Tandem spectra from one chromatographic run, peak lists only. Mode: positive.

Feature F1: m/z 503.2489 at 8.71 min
mz | 313.115 | 227.043 | 257.052 | 175.012 | 283.103 | 171.113 | 314.119 | 447.186 | 133.062 | 119.084 | 228.045 | 369.172 | 231.076 | 284.107
rel. int. | 100 | 53 | 39 | 32 | 27 | 25 | 17 | 16 | 15 | 9 | 7 | 6 | 6 | 6

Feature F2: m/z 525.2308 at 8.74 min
mz | 525.230 | 184.072 | 391.157 | 342.299 | 361.150 | 104.105 | 173.011 | 450.249 | 354.288 | 163.010 | 155.005 | 237.195 | 392.166 | 153.122
rel. int. | 100 | 15 | 8 | 6 | 3 | 3 | 3 | 3 | 3 | 3 | 3 | 2 | 2 | 2

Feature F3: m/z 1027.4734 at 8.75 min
mz | 525.229 | 526.232 | 204.082 | 205.087 | 184.069 | 527.238 | 504.255 | 186.076 | 526.300 | 366.130 | 146.977 | 168.064 | 155.104 | 907.792
rel. int. | 100 | 26 | 24 | 15 | 13 | 12 | 9 | 8 | 6 | 5 | 5 | 5 | 5 | 5

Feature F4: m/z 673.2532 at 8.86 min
mz | 673.255 | 184.071 | 391.155 | 344.905 | 308.324 | 671.440 | 202.143 | 240.053 | 529.378 | 180.136 | 361.203 | 489.346 | 339.291 | 432.243
rel. int. | 100 | 11 | 5 | 5 | 4 | 4 | 4 | 4 | 4 | 4 | 4 | 4 | 4 | 4

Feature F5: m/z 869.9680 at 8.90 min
mz | 204.084 | 186.073 | 264.265 | 126.052 | 518.487 | 536.498 | 138.053 | 350.141 | 168.064 | 205.087 | 366.135 | 144.064 | 537.500 | 252.267
rel. int. | 100 | 40 | 35 | 21 | 18 | 17 | 17 | 13 | 12 | 12 | 11 | 10 | 10 | 7

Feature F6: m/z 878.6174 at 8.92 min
mz | 184.073 | 264.266 | 204.086 | 518.491 | 138.053 | 366.137 | 536.501 | 265.272 | 126.053 | 252.272 | 537.505 | 350.139 | 282.272 | 520.504
rel. int. | 100 | 99 | 61 | 43 | 41 | 36 | 29 | 25 | 22 | 19 | 18 | 16 | 16 | 16

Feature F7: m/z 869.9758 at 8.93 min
mz | 204.086 | 186.075 | 264.268 | 536.501 | 168.064 | 138.054 | 144.064 | 126.054 | 366.139 | 518.489 | 205.089 | 350.143 | 537.505 | 519.496
rel. int. | 100 | 33 | 24 | 18 | 17 | 16 | 15 | 15 | 14 | 13 | 11 | 8 | 8 | 6

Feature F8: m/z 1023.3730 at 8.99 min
mz | 204.085 | 350.142 | 186.073 | 366.138 | 205.087 | 126.053 | 367.137 | 168.062 | 512.187 | 138.049 | 127.053 | 187.083 | 569.207 | 682.839
rel. int. | 100 | 21 | 20 | 19 | 17 | 15 | 15 | 13 | 12 | 12 | 8 | 7 | 7 | 6

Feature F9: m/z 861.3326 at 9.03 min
mz | 184.072 | 204.086 | 186.074 | 603.530 | 126.054 | 146.980 | 262.048 | 168.061 | 520.509 | 341.304 | 801.458 | 293.219 | 621.400 | 676.545
rel. int. | 100 | 56 | 22 | 21 | 15 | 12 | 12 | 10 | 10 | 9 | 9 | 8 | 8 | 8

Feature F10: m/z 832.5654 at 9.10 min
mz | 184.070 | 832.564 | 649.503 | 650.506 | 773.493 | 146.979 | 774.496 | 341.302 | 776.583 | 651.442 | 830.535 | 775.437 | 652.452 | 185.073
rel. int. | 100 | 29 | 21 | 17 | 15 | 14 | 10 | 10 | 9 | 8 | 8 | 6 | 6 | 6

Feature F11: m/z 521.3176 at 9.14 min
mz | 521.320 | 184.071 | 108.926 | 235.076 | 137.134 | 517.033 | 266.284 | 186.068 | 519.356 | 233.029 | 368.372 | 483.261 | 240.098 | 150.048
rel. int. | 100 | 24 | 9 | 9 | 9 | 9 | 9 | 8 | 8 | 8 | 8 | 8 | 7 | 7

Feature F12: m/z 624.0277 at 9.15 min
mz | 622.023 | 540.000 | 477.984 | 558.010 | 475.989 | 393.966
rel. int. | 100 | 12 | 5 | 4 | 3 | 3

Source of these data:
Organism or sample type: Homo sapiens
MS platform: maXis
Study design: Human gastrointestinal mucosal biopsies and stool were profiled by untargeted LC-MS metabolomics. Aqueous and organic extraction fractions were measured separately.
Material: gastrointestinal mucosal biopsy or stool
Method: organic extract, maXis
Dataset: Human dataset
Accession: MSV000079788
